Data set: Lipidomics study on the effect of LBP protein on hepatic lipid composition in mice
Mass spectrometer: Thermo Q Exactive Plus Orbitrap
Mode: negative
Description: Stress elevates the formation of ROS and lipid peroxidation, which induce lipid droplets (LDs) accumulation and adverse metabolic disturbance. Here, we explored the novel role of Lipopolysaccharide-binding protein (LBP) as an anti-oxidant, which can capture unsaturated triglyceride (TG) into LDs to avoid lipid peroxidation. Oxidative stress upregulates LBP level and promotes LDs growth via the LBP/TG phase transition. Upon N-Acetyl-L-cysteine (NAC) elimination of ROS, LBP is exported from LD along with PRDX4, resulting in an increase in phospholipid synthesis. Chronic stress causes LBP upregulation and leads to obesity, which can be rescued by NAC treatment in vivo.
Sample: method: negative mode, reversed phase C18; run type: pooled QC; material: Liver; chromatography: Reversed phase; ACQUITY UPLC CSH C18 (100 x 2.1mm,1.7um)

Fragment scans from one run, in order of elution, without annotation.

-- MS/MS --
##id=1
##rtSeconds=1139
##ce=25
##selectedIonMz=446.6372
    m/z (Th)    INTENSITY
=========================
     126.903          100
     230.237           14
     144.893           13
     148.935           12
     110.927           12
     183.826           11
     168.033           11

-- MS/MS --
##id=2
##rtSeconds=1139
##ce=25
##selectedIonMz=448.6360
    m/z (Th)    INTENSITY
=========================
     126.903          100
     110.939           16
     435.236           14
     310.870           12
     350.417           11
     115.117           11
      90.014           11

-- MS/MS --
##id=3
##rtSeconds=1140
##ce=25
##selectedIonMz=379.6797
    m/z (Th)    INTENSITY
=========================
     252.776          100
     126.903            9
     379.680            3
     229.752            2

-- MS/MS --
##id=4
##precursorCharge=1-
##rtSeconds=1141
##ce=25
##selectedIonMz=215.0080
    m/z (Th)    INTENSITY
=========================
     215.008          100
     215.057            1
     215.047            1

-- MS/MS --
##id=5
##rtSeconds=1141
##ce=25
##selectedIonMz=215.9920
    m/z (Th)    INTENSITY
=========================
     215.992          100
     125.871            5
     157.861            4
     144.007            2

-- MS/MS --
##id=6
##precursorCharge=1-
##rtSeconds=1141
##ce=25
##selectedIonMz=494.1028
    m/z (Th)    INTENSITY
=========================
     458.126          100
     494.102           63
     456.129           47
     222.848           21
     220.851            9
     219.862            4
     352.651            4
     458.182            2

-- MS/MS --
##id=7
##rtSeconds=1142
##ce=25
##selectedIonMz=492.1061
    m/z (Th)    INTENSITY
=========================
     456.129          100
     492.106           41
     220.851           21
     154.970            2

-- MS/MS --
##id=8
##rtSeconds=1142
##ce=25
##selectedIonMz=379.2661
    m/z (Th)    INTENSITY
=========================
     174.954          100
     184.862           57
     252.776           53
     105.854           26
     144.898           24
     298.283           24

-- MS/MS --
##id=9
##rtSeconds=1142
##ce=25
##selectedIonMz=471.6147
    m/z (Th)    INTENSITY
=========================
     344.711          100
     255.231            7
      97.064            6
     126.903            4
     159.065            3
     215.091            3
     233.101            2
     344.662            2
     113.022            2
     238.911            1

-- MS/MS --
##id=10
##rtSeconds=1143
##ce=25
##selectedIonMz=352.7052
    m/z (Th)    INTENSITY
=========================
     352.705          100
     126.903           73
     146.937            7
     218.869            4
     168.040            4
     336.167            3
     110.934            3

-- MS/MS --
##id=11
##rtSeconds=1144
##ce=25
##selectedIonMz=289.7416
    m/z (Th)    INTENSITY
=========================
     162.837          100
     289.742            4
     177.911            4
     221.901            2

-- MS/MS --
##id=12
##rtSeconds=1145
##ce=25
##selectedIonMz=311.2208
    m/z (Th)    INTENSITY
=========================
     311.220          100
     183.847           33
     293.210           26
     174.954           24
     222.848           18

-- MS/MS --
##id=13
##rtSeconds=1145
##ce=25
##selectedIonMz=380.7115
    m/z (Th)    INTENSITY
=========================
     126.903          100
     380.711           59
     253.775            3
     230.071            2
     230.093            1

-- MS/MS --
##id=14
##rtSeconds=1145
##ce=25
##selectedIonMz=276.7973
    m/z (Th)    INTENSITY
=========================
     276.797          100
     126.903           38
      92.926            1
     209.078            1
     229.856            1
     265.334            1
      85.035            1

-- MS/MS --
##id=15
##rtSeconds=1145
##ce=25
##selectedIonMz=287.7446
    m/z (Th)    INTENSITY
=========================
     160.840          100
     287.744            5
     231.104            1
     144.894            1

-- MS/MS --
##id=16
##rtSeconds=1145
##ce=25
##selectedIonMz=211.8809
    m/z (Th)    INTENSITY
=========================
     126.903          100
     211.881           23

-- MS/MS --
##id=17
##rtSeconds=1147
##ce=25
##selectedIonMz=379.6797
    m/z (Th)    INTENSITY
=========================
     252.776          100
     126.903            8
     379.678            5
     252.800            2
     252.820            2
     229.744            1
      80.934            1
     295.866            1

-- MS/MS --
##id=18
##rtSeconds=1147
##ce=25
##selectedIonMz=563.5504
    m/z (Th)    INTENSITY
=========================
     563.549          100
     226.842           81
     421.207           77
     468.807           75
     455.201           74
     129.894           67

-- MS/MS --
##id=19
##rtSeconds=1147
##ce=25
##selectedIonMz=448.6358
    m/z (Th)    INTENSITY
=========================
     448.635          100
     126.903           55
     278.801            5
     390.543            5
     230.405            5
      83.846            4
     164.705            4

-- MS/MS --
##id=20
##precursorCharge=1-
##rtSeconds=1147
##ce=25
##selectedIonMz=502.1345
    m/z (Th)    INTENSITY
=========================
     456.128          100
     220.852           31
     225.017            9
     414.276            8
     114.050            8

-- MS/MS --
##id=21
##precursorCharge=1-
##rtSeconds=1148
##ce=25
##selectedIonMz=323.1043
    m/z (Th)    INTENSITY
=========================
     265.146          100
     323.103           10
     265.179            4
     314.814            4
     137.158            4
     305.207            3
     195.101            3
     101.048            3

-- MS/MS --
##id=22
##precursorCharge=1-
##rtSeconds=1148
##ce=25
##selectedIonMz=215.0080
    m/z (Th)    INTENSITY
=========================
     215.008          100
     214.958            1

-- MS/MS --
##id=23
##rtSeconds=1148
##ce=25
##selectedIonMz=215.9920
    m/z (Th)    INTENSITY
=========================
     215.992          100
     125.871            5
     157.861            5
     144.007            2

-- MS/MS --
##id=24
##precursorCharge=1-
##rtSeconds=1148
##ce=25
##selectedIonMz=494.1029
    m/z (Th)    INTENSITY
=========================
     458.126          100
     494.103           63
     456.129           38
     222.848           22
     220.851            8
     126.903            4
     458.052            4
     465.392            4
     221.901            3
     350.877            3
     215.885            3

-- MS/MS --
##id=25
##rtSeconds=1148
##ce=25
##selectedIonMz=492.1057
    m/z (Th)    INTENSITY
=========================
     456.129          100
     492.106           41
     220.851           21
     356.767            3
     113.024            2
     250.987            2
     218.857            2
     137.877            2
     130.887            2

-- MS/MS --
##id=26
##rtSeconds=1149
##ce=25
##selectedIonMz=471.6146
    m/z (Th)    INTENSITY
=========================
     344.711          100
      97.064            6
     255.231            5
     215.090            3
     159.065            3
     126.903            3
     113.023            2
     233.100            2
     344.760            2
     219.086            1

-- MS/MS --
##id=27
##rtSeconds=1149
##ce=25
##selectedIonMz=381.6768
    m/z (Th)    INTENSITY
=========================
     254.773          100
     126.903           16
     381.678            4
     265.146            2
     254.796            2
     151.902            2
     216.005            2

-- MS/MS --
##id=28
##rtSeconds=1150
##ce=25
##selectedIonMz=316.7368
    m/z (Th)    INTENSITY
=========================
     316.737          100
     112.984           25

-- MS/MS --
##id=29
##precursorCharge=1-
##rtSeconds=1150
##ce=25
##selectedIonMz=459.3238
    m/z (Th)    INTENSITY
=========================
     459.324          100
     323.106            3
     265.147            3
     222.849            2
     422.991            2
     181.008            2

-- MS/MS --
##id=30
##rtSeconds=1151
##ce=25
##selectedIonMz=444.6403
    m/z (Th)    INTENSITY
=========================
     126.903          100
     230.745            6
     113.022            5
     243.852            4
     385.700            4
     110.941            4

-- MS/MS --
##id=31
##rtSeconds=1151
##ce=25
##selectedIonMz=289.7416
    m/z (Th)    INTENSITY
=========================
     162.837          100
     177.911            6
     289.741            4
     228.780            2
     221.901            2
      75.104            1
     158.963            1

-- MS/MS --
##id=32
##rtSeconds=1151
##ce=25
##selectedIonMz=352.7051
    m/z (Th)    INTENSITY
=========================
     352.705          100
     126.903           69
     146.937            5
     144.899            4
     218.867            4
     208.865            3
     294.922            3

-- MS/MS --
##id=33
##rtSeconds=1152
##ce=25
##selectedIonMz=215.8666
    m/z (Th)    INTENSITY
=========================
     157.861          100
     125.871           75
     144.007           35

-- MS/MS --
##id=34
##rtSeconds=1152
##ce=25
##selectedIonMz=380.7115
    m/z (Th)    INTENSITY
=========================
     126.903          100
     380.711           64
     253.776            3
     230.082            2
     186.858            2
     349.134            2
     142.051            2
     197.221            2
      75.004            2
     179.184            2

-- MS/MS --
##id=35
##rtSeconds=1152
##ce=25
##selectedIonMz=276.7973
    m/z (Th)    INTENSITY
=========================
     276.797          100
     126.903           38
     229.867            1
      92.927            1
     202.938            1
     154.194            1
     259.992            1

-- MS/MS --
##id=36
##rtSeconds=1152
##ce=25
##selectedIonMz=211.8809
    m/z (Th)    INTENSITY
=========================
     126.903          100
     211.881           24
     167.883            1

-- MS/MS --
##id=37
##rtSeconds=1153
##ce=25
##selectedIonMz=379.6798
    m/z (Th)    INTENSITY
=========================
     252.776          100
     126.903            8
     379.678            5
     229.754            4
     318.971            2

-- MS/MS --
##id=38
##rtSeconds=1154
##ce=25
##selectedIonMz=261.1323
    m/z (Th)    INTENSITY
=========================
     126.903          100
     187.095           93
     261.132           50
     125.095           41
     223.210            4
      80.013            3

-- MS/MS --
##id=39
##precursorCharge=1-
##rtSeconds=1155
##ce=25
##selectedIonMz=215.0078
    m/z (Th)    INTENSITY
=========================
     215.008          100
     214.958            1
     215.056            1
     215.047            1

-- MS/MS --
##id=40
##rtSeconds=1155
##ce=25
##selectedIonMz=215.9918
    m/z (Th)    INTENSITY
=========================
     215.992          100
     125.871            5
     157.861            5
     144.007            3

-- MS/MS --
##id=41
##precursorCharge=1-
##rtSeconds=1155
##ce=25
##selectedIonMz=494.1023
    m/z (Th)    INTENSITY
=========================
     458.127          100
     494.102           69
     456.129           44
     222.848           15
     220.851            9
     362.998            4
     204.837            4
     418.271            3
     240.917            3

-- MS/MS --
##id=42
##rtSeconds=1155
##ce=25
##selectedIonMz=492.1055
    m/z (Th)    INTENSITY
=========================
     456.129          100
     492.105           44
     220.851           23
     227.273            7
     465.203            3
     201.200            2

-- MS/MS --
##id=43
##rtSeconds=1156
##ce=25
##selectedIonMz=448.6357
    m/z (Th)    INTENSITY
=========================
     448.636          100
     126.903           49
     226.937           14
     301.552           10
     126.209            6
     338.697            6
     190.457            5
     347.520            5
      78.661            5

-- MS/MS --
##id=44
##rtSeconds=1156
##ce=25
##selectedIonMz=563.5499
    m/z (Th)    INTENSITY
=========================
     563.547          100
     369.773           77
     168.044           76
     306.737           72
      93.122           65

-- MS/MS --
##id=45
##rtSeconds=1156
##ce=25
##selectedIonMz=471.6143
    m/z (Th)    INTENSITY
=========================
     344.711          100
     255.232            9
      97.064            7
     233.101            4
     126.904            4
     159.064            3
     113.023            2
     215.092            1
     144.898            1
     197.224            1

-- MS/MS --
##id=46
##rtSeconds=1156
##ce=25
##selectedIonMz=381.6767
    m/z (Th)    INTENSITY
=========================
     254.773          100
     126.903           14
     381.675            4
     254.798            2
     215.144            2
     168.042            1
      93.078            1
     142.816            1
      92.049            1

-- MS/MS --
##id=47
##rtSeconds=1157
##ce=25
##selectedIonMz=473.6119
    m/z (Th)    INTENSITY
=========================
     346.708          100
     346.756            6
     126.904            4
     296.879            3
     109.976            3
     188.937            3

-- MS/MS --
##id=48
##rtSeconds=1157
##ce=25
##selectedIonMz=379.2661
    m/z (Th)    INTENSITY
=========================
     252.777          100
     174.954           49
     242.940           16
     126.903           14
     184.861           14

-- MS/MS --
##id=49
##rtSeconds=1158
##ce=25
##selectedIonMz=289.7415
    m/z (Th)    INTENSITY
=========================
     162.837          100
     289.742            6
     177.911            4
     221.901            1
     215.126            1
     228.794            1

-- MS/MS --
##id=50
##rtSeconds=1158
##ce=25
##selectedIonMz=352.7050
    m/z (Th)    INTENSITY
=========================
     352.705          100
     126.903           65
     146.937            6
     266.027            2

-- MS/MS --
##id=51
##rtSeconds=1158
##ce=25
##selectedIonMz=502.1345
    m/z (Th)    INTENSITY
=========================
     456.129          100
     220.852           11
      95.090            8
     349.862            8
     225.268            8

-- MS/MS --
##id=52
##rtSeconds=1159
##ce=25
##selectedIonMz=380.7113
    m/z (Th)    INTENSITY
=========================
     126.903          100
     380.712           58
     124.048            1

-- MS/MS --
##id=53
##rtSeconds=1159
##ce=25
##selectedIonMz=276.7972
    m/z (Th)    INTENSITY
=========================
     276.797          100
     126.903           36
      92.926            1
     202.936            1
     231.853            1
     144.895            1
     209.077            1
     149.868            1

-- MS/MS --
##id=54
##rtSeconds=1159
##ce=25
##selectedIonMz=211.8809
    m/z (Th)    INTENSITY
=========================
     126.903          100
     211.881           23

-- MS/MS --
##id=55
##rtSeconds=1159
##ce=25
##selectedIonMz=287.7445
    m/z (Th)    INTENSITY
=========================
     160.840          100
     287.745            4

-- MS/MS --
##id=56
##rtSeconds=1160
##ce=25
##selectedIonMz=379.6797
    m/z (Th)    INTENSITY
=========================
     252.776          100
     126.903            7
     379.678            3
     229.759            1
     252.819            1
     368.942            1

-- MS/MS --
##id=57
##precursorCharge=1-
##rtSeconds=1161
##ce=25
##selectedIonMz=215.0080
    m/z (Th)    INTENSITY
=========================
     215.008          100
     214.958            1

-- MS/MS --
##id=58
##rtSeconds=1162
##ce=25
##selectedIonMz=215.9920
    m/z (Th)    INTENSITY
=========================
     215.991          100
     125.871            5
     157.861            5
     144.007            2

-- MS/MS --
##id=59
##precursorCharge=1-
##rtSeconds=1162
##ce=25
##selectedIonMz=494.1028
    m/z (Th)    INTENSITY
=========================
     458.126          100
     494.102           71
     456.130           41
     222.848           20
     220.851            7
     202.843            4
     208.902            4
     221.902            4
     443.825            4
     231.930            3
     281.251            3
     201.803            3
     218.225            3
     458.185            2

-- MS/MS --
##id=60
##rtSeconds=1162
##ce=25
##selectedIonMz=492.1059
    m/z (Th)    INTENSITY
=========================
     456.129          100
     492.107           41
     220.851           19
     454.138            3
     126.903            3
     119.948            2
     166.961            2
     176.107            2
      84.050            2
